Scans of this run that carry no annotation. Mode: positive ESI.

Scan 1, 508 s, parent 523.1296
149.1322:44 157.1158:40 177.0516:161 305.2610:44 361.0886:999 362.0923:268 364.6884:40

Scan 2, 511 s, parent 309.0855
83.0464:83 83.0657:108 135.0450:86 145.0314:157 163.0393:999 164.0400:205

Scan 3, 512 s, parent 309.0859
83.0518:38 91.0575:41 111.0431:44 119.0839:45 135.0465:52 145.0262:113 163.0389:999 164.0410:101

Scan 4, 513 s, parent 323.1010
81.0681:39 83.0499:35 85.0250:35 97.0295:60 107.0837:39 117.0291:63 121.1058:33 123.0800:34 123.1136:50 133.1012:35 145.0282:279 147.1191:47 149.0562:54 159.1136:33 163.0369:132 177.0549:999 178.0567:150 179.0613:32 213.0830:35 257.2722:33

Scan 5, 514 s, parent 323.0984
95.0868:41 107.0828:42 111.0407:29 117.0346:42 119.0875:32 145.0288:222 159.1150:28 163.0392:62 177.0534:999 178.0598:149 191.1322:37 213.1232:31 261.2277:38

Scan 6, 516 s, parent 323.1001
82.0765:43 107.0841:57 121.1016:47 133.0943:45 145.0268:210 149.0617:46 157.1101:52 163.0366:88 175.1464:43 177.0556:999 178.0595:125 179.0573:41 192.0732:50

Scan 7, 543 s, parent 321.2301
69.0695:256 81.0690:541 93.0690:584 95.0849:999 105.0706:319 107.0866:550 109.1009:524 119.0858:267 121.1011:576 123.1160:340 131.0833:221 133.1011:253 135.1169:406 137.0960:427 145.1048:172 147.1166:370 149.0944:221 149.1300:357 151.1100:328 161.1320:402 162.1325:182 163.1116:191 173.1335:188 175.1472:231 179.1079:199 267.2072:170 285.2166:283 303.2314:558

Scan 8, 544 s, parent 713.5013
81.0709:19 107.0903:19 121.1007:21 133.0947:20 179.1056:32 193.1263:23 221.1553:21 267.2048:30 275.2285:33 285.2200:77 286.2227:32 303.2309:999 303.3651:22 304.2323:125 305.2521:21 319.2222:39 321.2429:765 322.2423:168 323.2519:27 337.2306:24 339.2531:106 340.2495:33 515.1079:19

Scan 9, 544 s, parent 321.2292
81.0692:509 83.0868:254 93.0725:227 95.0852:999 105.0704:252 107.0856:622 109.1007:586 119.0850:354 121.0994:851 123.0786:285 123.1163:464 133.1014:337 135.1157:469 137.0970:330 145.0981:253 147.1168:383 149.0946:222 149.1319:330 151.1112:337 159.1161:303 161.1330:559 173.1322:264 175.1484:290 257.2218:270 267.2072:278 285.2184:228 303.2299:617 304.2347:228

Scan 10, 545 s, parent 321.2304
69.0692:430 81.0708:514 93.0702:459 95.0853:999 105.0691:313 107.0848:750 109.1015:776 119.0852:489 121.1002:786 123.1167:580 133.1009:554 135.1152:579 137.0966:576 145.1033:249 147.1154:641 149.0947:387 149.1346:235 151.1122:420 159.1172:287 161.1309:714 163.1118:242 173.1312:321 179.1109:252 187.1463:253 201.1640:245 257.2284:258 285.2220:315 303.2308:744

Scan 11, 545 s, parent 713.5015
69.0722:17 125.1263:21 149.1318:26 179.1055:34 193.1194:40 233.1478:25 233.1823:20 247.1739:26 257.2217:34 267.2183:35 273.2256:20 275.2398:36 285.2211:97 286.2330:19 301.2668:17 302.2079:23 302.2628:19 303.2304:999 304.2324:250 305.2307:29 319.2169:39 320.2228:22 321.2411:957 322.2440:221 323.2596:18 339.2518:143 340.2581:45 340.3293:19

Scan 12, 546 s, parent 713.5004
81.1083:14 105.0660:14 109.0975:15 219.1548:14 240.1824:14 247.1680:14 257.2251:39 267.2100:26 267.2915:14 268.2059:21 275.2294:17 285.2166:80 286.2258:37 293.2398:15 301.2136:13 303.2326:999 303.3600:16 304.2317:162 305.2385:30 319.2256:31 320.2144:15 321.2435:830 322.2469:146 323.2411:37 337.2361:23 339.2523:148 340.2589:44 457.6783:14

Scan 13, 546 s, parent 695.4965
135.1124:63 163.0340:32 193.1464:42 267.2030:47 285.2261:101 286.2199:45 303.2305:999 304.2369:191 304.2899:42 319.2236:41 321.2431:374 322.2438:100 339.2615:72

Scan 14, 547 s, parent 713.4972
109.0992:23 247.1776:23 257.2291:39 267.1999:22 285.2197:99 294.2548:24 301.2228:23 303.2299:999 304.2357:191 305.2344:41 319.2227:38 321.2441:689 322.2439:190 339.2512:139 339.3047:62 376.0085:24

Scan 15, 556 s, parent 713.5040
135.1086:16 135.1344:20 149.1049:14 153.0917:15 161.1304:29 177.1654:17 205.1717:17 247.1682:15 257.2213:38 267.2055:23 275.2450:21 285.2227:45 286.2255:22 301.2162:24 302.7563:15 303.2326:999 304.2332:185 305.2325:25 319.2274:42 321.2437:664 322.2466:120 323.2443:21 339.2540:98 340.2586:41

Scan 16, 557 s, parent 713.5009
179.1058:29 257.2242:39 267.2074:36 271.1949:28 275.2367:35 285.2243:38 286.2170:34 301.2548:29 303.2321:999 304.2374:260 319.2740:31 321.2420:870 322.2504:222 323.2426:31 339.2516:116 340.2519:67 443.9445:32

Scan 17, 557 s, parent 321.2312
67.0550:181 69.0686:193 81.0696:252 83.0844:149 93.0714:295 95.0859:999 105.0695:335 107.0851:390 109.0995:353 119.0849:362 121.1018:475 123.0794:168 123.1161:191 133.0995:437 135.1170:236 137.0980:322 145.1008:214 147.1197:278 149.0950:381 149.1329:249 159.1149:325 161.1318:364 173.1298:168 175.1077:147 179.1061:213 179.1380:181 267.2106:158 303.2282:452

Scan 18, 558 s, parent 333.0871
81.0676:84 93.0687:43 95.0477:118 105.0696:41 109.0668:49 119.0889:56 121.0991:70 123.0806:44 131.0814:48 137.0938:48 137.1285:42 145.0985:39 147.1145:71 151.0997:41 163.0383:143 182.0320:39 197.0446:999 197.1299:42 198.0514:39 297.2058:39 299.2114:53 333.0880:111

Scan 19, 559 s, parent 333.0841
107.0813:43 112.0524:34 117.0663:48 121.1052:59 136.0176:50 145.1050:39 149.0973:36 155.0781:34 161.0891:39 163.0383:240 164.0062:63 164.0497:52 173.1318:50 182.0251:115 197.0463:999 198.0527:66 217.1865:33 261.2251:35 299.2306:32 318.0868:33

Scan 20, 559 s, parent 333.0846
79.0499:17 93.0637:22 117.0331:22 133.0993:22 145.0266:37 145.1040:18 151.1045:17 159.1203:45 161.0912:20 163.0383:159 164.0099:31 164.0385:33 169.0474:22 171.1159:32 177.0565:30 182.0225:106 183.0250:36 191.0983:21 197.0431:999 198.0439:92 198.1214:17 199.0427:26 269.2411:17 269.8120:17

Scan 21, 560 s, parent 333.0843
69.0702:17 79.0613:16 81.0665:22 83.0862:23 91.0560:14 93.0769:15 95.0831:37 99.0605:17 123.0451:21 133.0987:17 136.0166:33 143.0878:16 145.0232:21 145.1006:27 163.0395:160 164.0087:32 164.0412:20 171.1189:20 175.1714:23 182.0207:128 183.0344:36 196.0463:17 197.0441:999 198.0466:90 199.0516:25 211.1517:22 283.0831:15

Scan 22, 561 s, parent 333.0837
69.0661:15 83.0868:14 95.0861:24 107.0865:16 124.0893:12 135.0523:25 136.0165:18 137.0197:13 137.0932:15 141.0628:13 145.0286:17 157.1304:14 163.0415:121 164.0148:25 175.1214:15 182.0233:137 183.0263:40 184.0201:15 197.0448:999 198.0470:79 199.0436:20 200.0272:21 243.2084:12 252.1922:12 299.2072:26 301.0596:13

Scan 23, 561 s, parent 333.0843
81.0702:23 93.0683:16 95.0863:26 105.0704:31 107.0873:16 121.0645:25 123.0499:15 125.0587:14 131.0817:23 136.0154:33 137.0546:14 137.1012:20 145.0291:16 153.0228:16 163.0382:147 164.0054:20 164.0455:22 177.0565:15 182.0201:107 183.0301:29 184.0411:15 192.0872:16 197.0442:999 198.0504:110 259.0724:15

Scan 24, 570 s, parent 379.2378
79.0537:102 81.0706:234 83.0866:115 93.0719:113 95.0945:102 105.0683:209 107.0854:231 109.0996:123 110.1062:98 119.0852:204 121.1016:325 123.1152:108 133.1043:269 135.1143:119 145.0989:158 147.1176:277 157.1006:166 159.1175:427 161.1313:192 175.1640:130 179.1056:112 199.1501:126 213.1606:133 245.1554:137 255.2090:165 283.2060:174 301.2156:999 302.2203:216

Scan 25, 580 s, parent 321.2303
69.0699:333 81.0703:699 93.0693:448 95.0857:999 105.0699:489 107.0858:580 109.1016:698 119.0851:456 121.1008:639 123.1168:452 133.1012:503 135.1175:455 137.0955:466 145.0999:231 147.1150:577 149.1000:239 149.1332:479 151.1123:295 159.1168:350 161.1314:791 173.1326:270 175.1487:238 179.1422:234 187.1494:285 201.1625:380 257.2251:234 285.2214:330 303.2307:744

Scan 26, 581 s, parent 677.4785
149.1354:32 177.1644:16 256.2099:19 268.2862:22 285.2169:32 286.2184:36 301.2182:93 303.2295:250 304.2328:43 305.2401:21 319.2669:17 321.2395:999 322.2442:209 339.2496:32 340.2612:19

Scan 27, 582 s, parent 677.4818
151.1165:17 193.1162:17 243.1800:19 247.1744:29 257.2222:20 267.2095:19 283.1970:13 285.2294:41 286.2282:32 301.2171:36 302.2880:12 303.2292:307 304.2348:70 319.2166:16 321.2419:999 321.3891:16 322.2469:206 323.2435:25 337.2325:15

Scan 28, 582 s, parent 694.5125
267.2036:15 303.2274:116 304.2324:41 307.1951:14 319.2295:35 321.2416:999 321.3469:26 322.2426:202 323.2577:26 339.2492:90 340.2573:26 356.2758:92 357.2832:18

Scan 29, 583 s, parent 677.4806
81.0682:15 149.1359:15 161.1275:10 179.1057:11 207.1347:13 215.1622:11 233.1618:11 247.1589:14 257.2241:13 267.2020:18 275.2291:13 283.1969:10 285.2215:37 286.2235:11 301.2157:34 302.2179:20 303.2293:173 304.2413:39 319.2280:11 321.2409:999 322.2445:184 323.2457:23

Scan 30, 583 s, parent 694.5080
111.0761:12 221.1743:22 275.2307:15 303.2274:50 304.2300:25 319.2281:31 320.2339:12 321.2417:999 322.2439:206 323.2524:42 337.2333:29 339.2524:98 340.2515:14 356.2773:100 357.2811:37

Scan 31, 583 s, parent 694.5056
221.1578:17 301.2102:34 303.2302:38 304.2308:28 319.2194:27 321.2404:999 322.2496:181 323.2409:25 338.2744:13 339.2518:97 340.2524:28 356.2773:127 357.2852:22

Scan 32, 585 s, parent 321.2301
81.0706:470 93.0702:328 95.0858:999 105.0705:324 107.0855:508 109.0643:227 109.1021:619 119.0842:440 121.1034:486 123.1158:358 133.1005:473 135.1163:561 137.0961:250 145.1010:386 147.1154:278 149.0967:226 149.1334:347 159.1173:245 161.1336:579 163.1481:194 173.1334:204 175.1464:258 179.1451:233 187.1452:197 207.1418:186 225.1614:196 285.2190:293 303.2298:625

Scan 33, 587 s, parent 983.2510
325.0828:71 361.0908:999 362.0930:76 362.1456:66 363.0841:61 513.1252:158 514.1782:53 837.2298:639 838.2236:392 838.3795:144 839.2060:179 983.2607:105

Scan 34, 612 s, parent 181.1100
67.0550:156 69.0357:69 69.0709:81 77.0404:95 79.0529:445 81.0709:195 91.0532:152 93.0690:999 95.0855:368 96.0843:66 97.0638:223 97.1007:70 105.0704:369 107.0509:133 107.0850:799 108.0900:168 119.0849:298 120.0895:84 121.0670:243 121.1006:436 122.1057:122 124.0984:73 125.0672:71 135.1149:580 139.0764:97 145.1008:198 163.1127:291 164.1154:67

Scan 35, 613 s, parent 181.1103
67.0555:123 69.0683:176 77.0370:178 79.0530:423 80.0577:58 81.0713:197 91.0544:479 92.0583:56 93.0694:775 94.0727:99 95.0472:65 95.0841:268 97.0645:99 105.0691:352 107.0848:999 108.0880:128 109.0651:79 111.0446:64 119.0849:317 121.0657:198 121.0994:677 123.0837:114 135.1159:580 136.1219:126 139.0732:230 145.1006:321 148.0874:60 163.1105:157

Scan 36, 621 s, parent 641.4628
69.0688:30 81.0720:32 95.0858:48 107.0901:21 109.1050:23 119.0791:21 121.1084:30 123.1183:58 135.1167:46 145.0982:22 151.1370:24 155.1079:22 163.1484:48 175.1170:23 177.1603:33 179.0921:27 193.1162:31 201.1549:29 207.1354:38 233.1548:33 247.1674:38 257.2258:71 267.2074:48 285.2226:120 303.2317:999 303.3614:22 304.2359:257 305.2385:37

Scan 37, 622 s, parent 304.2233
67.0546:49 69.0695:77 79.0536:119 81.0699:249 91.0539:76 93.0699:287 95.0862:177 105.0698:140 107.0855:300 109.1010:103 117.0337:46 119.0857:163 121.1017:204 123.1158:63 131.0860:63 133.1006:113 135.0443:92 135.1164:67 145.0280:113 145.1014:74 147.1165:108 149.1318:76 159.1172:91 161.1316:127 163.0388:823 164.0417:75 167.0343:999 168.0381:82

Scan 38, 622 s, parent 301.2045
67.0538:47 69.0689:46 79.0539:69 81.0700:165 83.0851:37 91.0545:79 93.0699:215 95.0860:150 105.0703:110 107.0852:218 109.1015:84 117.0348:42 119.0856:111 121.1008:199 123.0428:43 123.1154:49 131.0860:38 133.1000:99 135.0435:69 135.1172:79 145.0277:96 145.1005:80 147.1161:107 159.1155:88 161.1308:95 163.0396:736 167.0339:999 173.1327:43

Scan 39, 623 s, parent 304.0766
69.0697:61 79.0543:59 81.0696:186 91.0537:74 93.0710:219 95.0851:141 105.0695:102 107.0856:187 109.1000:102 119.0856:117 121.1016:158 123.0441:47 123.1165:40 131.0848:45 133.1011:92 135.0435:76 135.1151:68 145.0286:101 145.1006:54 147.1176:82 149.1325:45 159.1164:57 161.1323:110 163.0394:809 164.0420:102 167.0337:999 168.0362:94 193.0487:44

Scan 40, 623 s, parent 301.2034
67.0535:37 69.0701:59 79.0547:80 81.0702:158 91.0561:55 93.0696:221 95.0858:127 105.0692:97 107.0850:191 109.1003:119 117.0319:38 119.0846:136 121.0999:163 123.1162:51 133.1002:132 135.0423:90 135.1165:91 145.0269:108 145.1009:77 147.1160:85 149.1309:61 159.1172:92 161.1323:109 163.0388:866 167.0338:999 168.0363:39 175.1450:40 187.0362:46

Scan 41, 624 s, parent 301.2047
67.0530:65 69.0694:88 79.0547:83 81.0695:250 83.0862:46 91.0539:66 93.0698:229 95.0856:253 105.0698:149 107.0858:250 109.1024:133 119.0842:177 121.1019:210 131.0859:51 133.1007:120 135.0440:86 135.1175:87 139.0369:48 145.0271:87 145.1000:92 147.1174:84 149.1291:74 159.1176:89 161.1310:157 163.0384:907 167.0339:999 173.1338:94 193.0501:46

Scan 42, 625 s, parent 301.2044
67.0541:79 69.0703:146 79.0542:113 81.0698:415 91.0549:70 93.0705:485 95.0864:282 105.0708:182 107.0846:460 109.1003:193 119.0865:277 121.1009:382 123.1179:106 131.0860:70 133.1008:175 135.1157:208 145.0267:103 145.1010:123 147.1166:187 149.1328:99 159.1170:147 161.1317:215 163.0393:900 163.1460:90 167.0336:999 173.1329:104 175.1477:76 187.1468:68

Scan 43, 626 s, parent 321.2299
69.0692:196 81.0702:443 91.0537:138 93.0700:420 95.0853:999 105.0700:222 107.0858:444 109.0995:495 119.0844:317 121.1016:537 123.1148:264 133.1016:308 135.1167:331 137.0964:200 145.1000:246 147.1150:310 149.0972:144 149.1332:244 151.1133:200 159.1175:195 161.1322:547 163.1091:140 163.1474:127 165.1298:157 179.1062:129 187.1434:269 201.1647:125 257.2212:141

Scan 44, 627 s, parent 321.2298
67.0549:181 69.0703:194 81.0697:456 83.0866:182 93.0701:619 95.0849:999 105.0693:341 107.0870:661 109.1010:635 119.0863:410 121.1001:980 123.1167:407 133.0996:529 135.1175:426 137.0962:286 145.1009:344 147.1157:365 149.1295:267 151.1118:220 159.1146:294 161.1320:396 163.1472:177 173.1321:189 175.1479:258 187.1485:224 201.1641:219 285.2175:190 303.2287:284

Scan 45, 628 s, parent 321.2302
69.0687:333 79.0543:197 81.0690:667 83.0842:209 93.0703:450 95.0855:999 105.0703:259 107.0860:679 109.1022:696 119.0862:372 121.1008:529 123.1163:314 131.0864:222 133.1017:496 135.1162:602 137.0964:352 137.1284:215 145.1002:220 147.1162:546 149.0972:270 149.1298:338 151.1112:300 159.1179:331 161.1327:604 173.1351:203 175.1490:251 201.1625:219 303.2335:325

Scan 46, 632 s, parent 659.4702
109.0993:39 121.1043:25 123.1190:52 135.1161:38 137.1323:29 149.1339:48 159.1204:29 163.1462:63 179.1091:61 179.1770:33 201.1658:28 207.1345:53 233.1524:26 247.1638:40 257.2228:81 258.2336:57 267.2162:47 285.2213:128 303.2320:999 304.2303:214 305.2391:59 314.2674:27 321.2416:122 322.2505:36

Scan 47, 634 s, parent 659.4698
85.1008:24 95.0866:45 109.0991:97 121.1008:27 122.1204:24 123.1149:46 135.1151:27 147.1395:29 149.1325:80 153.0975:32 163.1479:51 179.1036:33 201.1562:45 207.1373:58 221.1544:31 229.1618:26 247.1642:58 248.1667:27 257.2242:122 258.2302:35 267.2024:25 285.2201:123 286.2224:35 303.2307:999 303.3493:34 304.2303:217 305.2356:26 321.2356:77

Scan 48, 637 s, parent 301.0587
67.0527:234 69.0692:469 79.0542:263 81.0695:804 83.0851:206 93.0701:958 95.0859:937 105.0703:424 107.0855:999 109.1005:726 119.0870:458 121.1009:970 123.1172:341 131.0867:236 133.1011:537 135.1169:688 145.1021:451 147.1158:573 149.1327:481 159.1160:424 161.1316:668 163.1446:226 173.1315:305 175.1481:292 179.1067:174 187.1468:209 201.1616:450 257.2286:381

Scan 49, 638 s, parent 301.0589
67.0541:367 69.0700:333 79.0530:291 81.0704:774 91.0550:254 93.0702:518 95.0858:908 105.0689:494 107.0854:999 109.1008:975 119.0841:542 121.1019:763 123.1161:344 131.0855:220 133.1015:427 135.1158:570 145.1030:381 147.1156:535 149.1315:486 159.1189:363 161.1312:490 163.1480:223 173.1331:211 175.1449:247 179.1054:214 187.1460:186 201.1645:322 257.2235:407

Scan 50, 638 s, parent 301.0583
67.0542:193 69.0712:228 79.0524:311 81.0696:783 83.0866:173 91.0529:223 93.0696:621 95.0849:802 105.0700:334 107.0847:999 109.1015:763 119.0860:500 121.1005:864 123.1180:317 131.0828:186 133.1009:685 135.1166:614 145.1021:366 147.1170:524 149.1307:464 159.1162:450 161.1334:454 163.1476:290 175.1464:200 187.1454:223 201.1627:360 257.2258:313 285.2186:183

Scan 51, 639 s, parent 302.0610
67.0547:315 69.0693:286 79.0542:212 81.0700:823 83.0852:206 91.0539:335 93.0699:638 95.0856:809 105.0700:420 107.0854:999 109.1023:703 119.0861:510 121.1007:882 123.1177:286 133.1007:543 135.1165:428 145.1019:308 147.1150:515 149.1332:409 159.1186:348 161.1310:499 163.1479:268 173.1311:309 175.1492:205 187.1475:217 201.1616:318 247.1684:179 257.2248:266

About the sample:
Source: Eremophila fraseri
Acquired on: micrOTOF-Q II
Preparation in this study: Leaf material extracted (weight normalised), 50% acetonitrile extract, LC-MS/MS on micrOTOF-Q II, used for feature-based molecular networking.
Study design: Leaf extracts of 291 species and subspecies of the plant tribe Myoporeae, mainly Eremophila, were profiled by untargeted LC-MS/MS to build a molecular network of chemical diversity. Samples are grouped by phylogenetic clade, leaf traits, pollination, distribution and traditional use. Pooled QC samples are included.
Material: leaf extract
Phylogenetic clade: h11
Setting: eremean
Study: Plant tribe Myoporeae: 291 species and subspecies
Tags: Eremophila, Scrophulariaceae, Myoporeae, diterpenoid, serrulatane, viscidane
Accession: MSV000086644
